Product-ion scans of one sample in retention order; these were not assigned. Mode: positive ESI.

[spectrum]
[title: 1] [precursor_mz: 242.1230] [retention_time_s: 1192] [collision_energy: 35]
196.0970: 1000,
224.0555: 274,
196.0606: 251,
220.7963: 152,
137.0390: 134,
109.8713: 125,
230.0526: 99,
163.1965: 95,
230.9262: 87,
95.9459: 86,
109.9355: 83,
77.0094: 76,
66.9668: 75,
72.9154: 75,
224.0910: 73,
81.0890: 70,
63.8935: 66,
180.9426: 65,
63.8949: 62,
63.8913: 62,
230.9087: 62,
77.0153: 62,
109.9331: 60,
66.9652: 58,
96.1085: 58,
72.9177: 57,
96.1130: 55,
95.9349: 55

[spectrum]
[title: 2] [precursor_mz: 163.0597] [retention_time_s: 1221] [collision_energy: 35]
58.0330: 1000,
77.9844: 938,
111.8937: 767,
92.0283: 763,
73.0701: 705,
84.9356: 675,
92.0211: 646,
115.9969: 582,
84.9373: 566,
93.9253: 559,
96.8563: 538,
80.9910: 531,
104.0888: 530,
111.8848: 530,
84.9442: 517,
56.0404: 434

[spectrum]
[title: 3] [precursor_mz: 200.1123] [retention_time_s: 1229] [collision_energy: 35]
182.0812: 1000,
152.0708: 438,
154.0860: 339,
74.9658: 246,
50.0320: 233,
111.1123: 203,
107.9941: 151,
87.8713: 149,
180.1081: 146,
107.9998: 143,
127.0323: 143,
85.0046: 137,
196.0892: 116,
196.1189: 114,
87.8691: 106,
196.1269: 106,
94.9936: 103,
50.0366: 99

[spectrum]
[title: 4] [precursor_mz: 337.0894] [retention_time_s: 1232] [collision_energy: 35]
257.0005: 1000,
85.9673: 708,
142.8298: 635,
148.9790: 492,
133.0300: 456,
85.9819: 448,
101.8996: 438,
107.0691: 392,
133.0205: 389

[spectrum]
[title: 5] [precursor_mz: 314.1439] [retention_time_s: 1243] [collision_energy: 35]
110.9336: 1000,
280.3036: 938,
280.3163: 936,
154.9671: 794,
94.0003: 739,
239.9568: 714,
78.1077: 639,
108.9586: 620,
108.9734: 617,
78.0994: 571,
104.9528: 570,
104.9483: 557,
119.1282: 546,
123.0940: 521,
104.9430: 518,
151.0223: 516,
117.8470: 494,
151.0086: 494,
170.1254: 492,
119.1337: 486,
79.9531: 457,
108.9620: 447,
151.0265: 447,
222.1330: 441,
119.1373: 440,
79.9482: 433

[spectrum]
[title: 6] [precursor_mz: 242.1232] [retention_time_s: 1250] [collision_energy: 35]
196.0969: 1000,
196.0602: 186,
224.0550: 176,
197.1001: 135,
113.9570: 55,
176.0618: 52,
180.0702: 51,
200.8238: 47,
218.0434: 46,
69.9744: 45,
72.0219: 43,
113.9676: 43,
227.8963: 43,
180.9914: 43,
62.9951: 42,
227.8369: 41,
132.8836: 39,
206.2266: 39,
212.7682: 38,
159.1635: 38,
189.2231: 38,
72.0121: 38,
58.8881: 36,
69.9795: 36,
113.1341: 36,
180.1539: 36,
214.0771: 35,
139.8454: 33

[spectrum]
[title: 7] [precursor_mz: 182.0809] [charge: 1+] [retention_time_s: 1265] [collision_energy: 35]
165.0544: 1000,
136.0756: 119,
182.0811: 22

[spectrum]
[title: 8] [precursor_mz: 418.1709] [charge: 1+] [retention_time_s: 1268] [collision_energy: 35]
182.0814: 1000,
409.2758: 837,
381.0499: 819,
315.7252: 476,
293.8221: 361,
168.1109: 285,
334.8704: 277,
330.0290: 247,
155.1836: 222,
242.2071: 211,
157.1253: 206,
193.8704: 199,
416.0468: 194,
329.9348: 194,
242.2433: 191,
416.2058: 186,
264.7296: 178,
334.8498: 169,
125.8792: 157

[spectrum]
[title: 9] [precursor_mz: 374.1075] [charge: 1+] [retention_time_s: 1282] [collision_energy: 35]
182.0812: 1000,
154.9184: 167,
307.1591: 164,
131.8728: 122,
288.3031: 121,
99.1209: 118,
154.8863: 115,
278.0744: 111,
307.1865: 107,
288.2306: 105,
141.8655: 102,
178.9052: 97,
94.9919: 96

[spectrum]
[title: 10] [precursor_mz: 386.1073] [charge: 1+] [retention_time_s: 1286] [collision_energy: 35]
315.7297: 1000,
183.0847: 978,
290.8059: 657,
174.1096: 422,
311.1559: 418,
368.0099: 384,
384.0699: 292,
334.9538: 288,
383.9837: 287,
334.8994: 259,
132.0032: 256,
383.9042: 242

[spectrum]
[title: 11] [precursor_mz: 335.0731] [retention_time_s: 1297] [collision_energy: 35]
276.2678: 1000,
325.0164: 723,
232.2949: 705,
93.9293: 593,
209.1676: 573,
330.7138: 565,
255.8241: 535,
232.2546: 522,
93.9314: 508,
87.9623: 492,
255.7572: 444,
288.8641: 439,
325.0471: 436,
208.7574: 411,
101.1411: 407,
119.9839: 398,
101.1355: 391

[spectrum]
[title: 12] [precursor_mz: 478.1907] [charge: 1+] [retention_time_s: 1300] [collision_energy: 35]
315.7350: 1000,
183.0844: 915,
182.0816: 907,
391.8840: 674,
447.5128: 668,
370.7374: 646,
203.2153: 641,
380.8734: 483,
396.1369: 458,
293.9921: 447,
410.2804: 438,
410.0341: 417,
233.0622: 385,
170.8534: 371,
120.8333: 366,
258.2505: 365,
233.0309: 334,
330.0435: 329,
278.2045: 327,
305.3511: 324,
236.2361: 319,
338.9431: 317,
293.9487: 311,
149.9568: 310,
166.8647: 303,
278.1559: 302,
233.0880: 291,
258.3143: 288

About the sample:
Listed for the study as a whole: Petroselinum crispum, blank sample
Mass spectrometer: LTQ-FT (Thermo Fisher Scientific)
Sample: organism: Petroselinum crispum; treatment: greenhouse grown, 34S labeled; tissue: shoot; cultivar: Paramount
Study: LC-MS analysis of parsley
